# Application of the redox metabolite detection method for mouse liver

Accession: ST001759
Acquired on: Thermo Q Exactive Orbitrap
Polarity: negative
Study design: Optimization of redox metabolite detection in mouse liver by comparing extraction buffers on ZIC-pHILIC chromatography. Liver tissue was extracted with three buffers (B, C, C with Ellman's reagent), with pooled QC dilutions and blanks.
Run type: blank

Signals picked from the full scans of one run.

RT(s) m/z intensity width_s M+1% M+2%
586 146.966 1.1e5 33 - -
586 394.966 7.6e4 3 - -
586 86.000 7.2e4 6 - -
586 400.869 7.1e4 54 - -
586 306.898 4.6e4 14 - -
586 368.872 2.6e4 7 - -
587 122.968 1.8e5 541 - -
587 223.134 2.7e4 8 - -
587 213.143 2.4e4 138 - -
589 94.981 2.5e6 26 - -
589 96.977 9.6e4 6 - -
590 121.030 3.1e5 14 - -
590 280.237 2.9e4 6 - -
593 434.844 4.3e4 41 - -
593 394.966 4.0e4 5 - -
593 182.010 2.6e4 78 - -
595 96.977 9.2e4 6 - -
595 220.147 3.8e4 9 - -
595 149.061 2.5e4 44 - -
595 221.182 2.4e4 5 - -
596 148.962 3.2e4 82 - -
598 121.030 3.4e5 9 - -
598 150.938 2.5e4 16 - -
599 156.943 2.9e5 146 - -
599 222.915 2.7e5 556 - -
601 125.061 2.5e4 74 - -
604 153.092 2.9e4 253 - -
604 255.901 2.7e4 8 - -
606 93.019 4.2e4 38 - -
608 188.955 3.5e4 18 - -
608 234.933 2.5e4 23 - -
610 135.971 6.4e5 18 - -
610 96.977 9.1e4 13 - -
612 90.971 2.5e5 73 - -
617 86.000 5.3e4 7 - -
617 394.966 3.3e4 5 - -
619 115.076 3.6e5 28 - -
626 121.030 3.3e5 31 - -
626 296.883 3.8e4 43 - -
630 74.994 5.1e4 407 - -
630 235.905 2.5e4 15 - -
634 94.981 2.4e6 20 - -
634 96.977 9.9e4 9 - -
634 159.103 2.5e4 46 - -
636 91.022 1.0e6 35 - -
636 135.971 6.0e5 28 2 -
636 89.024 2.3e5 135 - -
639 394.966 4.0e4 5 - -
643 121.030 3.2e5 18 - -
643 234.158 2.8e4 10 - -
645 135.045 5.2e4 347 - -
645 346.878 2.9e4 19 - -
645 182.956 2.4e4 9 - -
647 94.981 2.4e6 11 - -
647 235.954 2.5e4 8 - -
652 201.113 2.8e4 22 - -
654 91.022 9.5e5 11 - -
654 156.943 2.9e5 37 - -
654 140.966 6.6e4 432 - -
654 199.098 3.1e4 72 - -
655 394.966 3.2e4 21 - -
656 94.981 2.3e6 64 - -
656 135.971 6.3e5 26 - -
656 288.887 3.9e4 32 - -
656 410.825 2.7e4 9 - -
658 86.000 2.4e4 28 - -
661 134.973 4.5e4 407 - -
661 156.955 3.1e4 164 - -
661 292.891 2.6e4 61 - -
663 158.976 2.9e4 48 - -
663 255.901 2.5e4 31 - -
665 174.955 5.4e4 267 - -
669 115.077 3.6e5 33 - -
669 328.879 1.2e5 470 - -
669 235.905 2.6e4 4 - -
669 247.912 2.6e4 6 - -
671 156.943 3.2e5 26 - -
671 344.854 3.2e4 20 - -
671 179.989 2.5e4 103 - -
674 91.022 9.4e5 22 - -
676 140.978 1.5e5 241 - -
676 105.056 2.7e4 20 - -
682 91.022 9.1e5 13 - -
682 121.030 3.2e5 37 - -
682 221.182 2.9e4 15 - -
685 135.971 4.8e5 13 - -
685 232.925 1.1e5 152 - -
691 128.035 1.2e5 193 - -
693 115.077 3.5e5 28 - -
693 94.993 4.8e4 96 - -
696 89.025 2.2e5 33 - -
698 91.022 1.0e6 18 - -
698 312.172 4.5e4 37 - -
698 93.019 4.1e4 109 - -
700 169.992 3.2e4 61 - -
702 116.929 2.7e4 24 - -
702 233.924 2.4e4 19 - -
704 96.977 8.0e4 11 - -
707 96.960 1.3e5 13 - -
707 118.942 1.1e5 13 - -
707 266.151 3.1e4 20 - -
711 158.935 8.7e4 26 - -
711 264.899 3.8e4 22 - -
711 258.882 3.7e4 19 - -
711 130.087 2.7e4 55 - -
713 96.960 1.6e5 13 - -
713 224.906 6.8e4 21 - -
713 192.910 3.1e4 24 - -
713 152.918 2.7e4 18 - -
715 125.061 2.4e4 50 - -
717 111.009 3.0e4 244 - -
717 235.954 2.6e4 26 - -
722 112.040 2.5e4 28 - -
724 84.009 7.4e4 353 - -
724 194.906 3.7e4 26 - -
724 112.999 2.4e4 50 - -
726 121.030 3.1e5 28 - -
728 100.986 2.1e5 42 - -
737 96.978 5.8e4 9 - -
742 89.025 2.2e5 42 - -
742 138.020 9.2e4 784 - -
746 115.077 3.8e5 26 - -
748 93.019 4.2e4 42 - -
750 151.077 2.9e4 72 - -
750 183.103 2.4e4 74 - -
753 91.022 1.0e6 55 - -
753 288.887 3.3e4 15 - -
753 360.889 3.0e4 11 - -
753 135.945 2.9e4 147 - -
755 101.061 1.8e5 106 5 -
755 87.045 1.5e5 59 - -
755 93.035 1.4e5 114 - -
755 96.970 3.0e4 228 - -
755 157.051 2.7e4 26 - -
755 199.098 2.7e4 255 - -
756 256.891 4.8e4 112 - -
761 100.986 2.3e5 46 - -
763 148.962 3.8e4 222 - -
766 100.041 2.7e4 118 - -
768 96.977 6.9e4 24 - -
768 240.871 3.8e4 15 - -
772 235.905 3.5e4 4 - -
772 138.942 2.7e4 15 - -
777 115.076 3.6e5 15 - -
777 306.898 3.5e4 89 - -
777 223.134 2.5e4 13 - -
785 156.943 3.0e5 171 - -
788 115.076 3.4e5 13 - -
794 122.968 1.7e5 48 - -
796 394.851 5.7e4 59 - -
796 294.180 2.6e4 26 - -
796 154.015 2.4e4 18 - -
803 169.992 3.8e4 141 - -
807 220.936 3.8e4 9 - -
812 135.971 6.8e5 149 3 -
812 100.986 2.2e5 22 - -
812 394.966 1.2e5 4 16 -
812 86.000 3.8e4 11 - -
812 170.997 2.8e4 35 - -
818 90.971 2.5e5 68 - -
818 313.931 4.6e4 39 - -
820 115.076 3.4e5 22 - -
820 121.030 3.0e5 60 - -
820 87.045 1.5e5 84 - -
827 93.019 4.0e4 52 - -
829 362.855 3.1e4 32 - -
831 221.182 3.1e4 16 - -
831 234.158 2.5e4 7 - -
834 89.024 2.5e5 88 - -
834 294.135 3.1e4 24 - -
836 416.842 2.6e4 13 - -
836 235.954 2.5e4 17 - -
838 100.986 2.3e5 27 - -
838 135.945 2.8e4 44 - -
842 115.076 3.6e5 8 - -
843 157.051 2.4e4 28 - -
845 91.022 8.9e5 12 - -
845 122.968 1.3e5 12 - -
845 94.993 1.1e5 118 - -
845 124.040 4.6e4 324 - -
845 220.937 3.6e4 23 - -
846 183.103 2.5e4 138 - -
848 129.092 1.5e5 24 - -
849 197.958 2.4e4 21 - -
849 182.010 2.4e4 121 - -
852 100.986 2.1e5 21 - -
852 224.083 2.9e4 22 - -
854 194.906 4.2e4 48 - -
857 91.022 9.3e5 8 - -
857 87.045 1.5e5 216 - -
857 93.035 1.4e5 69 - -
857 96.978 6.9e4 17 - -
858 101.061 1.6e5 15 - -
858 140.978 1.3e5 21 - -
858 80.965 1.1e5 15 - -
858 93.019 4.2e4 20 - -
858 166.958 3.5e4 71 - -
861 96.985 2.5e4 37 - -
863 135.971 4.4e5 6 - -
863 121.030 2.9e5 9 - -
